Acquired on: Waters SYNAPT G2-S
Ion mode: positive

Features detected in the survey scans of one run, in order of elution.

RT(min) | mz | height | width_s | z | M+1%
12.19 | 271.116 | 2.3e2 | 71 | - | -
12.19 | 256.262 | 1.7e2 | 40 | - | -
12.27 | 245.135 | 5.4e2 | 103 | - | -
12.27 | 361.146 | 4.3e2 | 39 | - | -
12.27 | 250.176 | 3.5e2 | 31 | - | -
12.27 | 104.071 | 3.4e2 | 86 | - | -
12.27 | 759.217 | 2.9e2 | 48 | - | -
12.27 | 379.915 | 2.5e2 | 117 | - | -
12.27 | 134.097 | 2.4e2 | 28 | - | -
12.27 | 161.107 | 2.2e2 | 32 | - | -
12.27 | 273.133 | 2.1e2 | 28 | - | -
12.27 | 641.834 | 2.0e2 | 31 | - | -
12.27 | 307.149 | 1.9e2 | 36 | - | -
12.27 | 293.210 | 1.8e2 | 31 | - | -
12.27 | 271.166 | 1.6e2 | 44 | - | -
12.33 | 236.167 | 5.9e2 | 122 | - | -
12.33 | 165.102 | 3.3e2 | 44 | - | -
12.33 | 293.207 | 2.8e2 | 114 | - | -
12.33 | 223.094 | 1.9e2 | 55 | - | -
12.33 | 172.151 | 1.7e2 | 63 | - | -
12.33 | 345.188 | 1.6e2 | 44 | - | -
12.39 | 107.061 | 4.6e2 | 95 | - | -
12.39 | 289.155 | 4.5e2 | 36 | - | -
12.39 | 177.113 | 4.3e2 | 60 | - | -
12.39 | 235.130 | 3.0e2 | 39 | - | -
12.39 | 217.081 | 2.2e2 | 78 | - | -
12.46 | 136.112 | 8.6e2 | 186 | - | -
12.46 | 218.110 | 5.5e2 | 39 | - | -
12.46 | 302.077 | 3.4e2 | 75 | - | -
12.46 | 120.081 | 2.9e2 | 36 | - | -
12.46 | 166.134 | 2.8e2 | 142 | - | -
12.46 | 336.130 | 2.7e2 | 51 | - | -
12.46 | 208.144 | 2.4e2 | 23 | - | -
12.46 | 190.134 | 2.3e2 | 51 | - | -
12.46 | 453.848 | 2.3e2 | 70 | - | -
12.46 | 204.126 | 1.7e2 | 47 | - | -
12.46 | 399.249 | 1.6e2 | 32 | - | -
12.46 | 218.128 | 1.3e2 | 44 | - | -
12.46 | 228.233 | 1.2e2 | 40 | - | -
12.52 | 329.191 | 4.0e2 | 80 | - | -
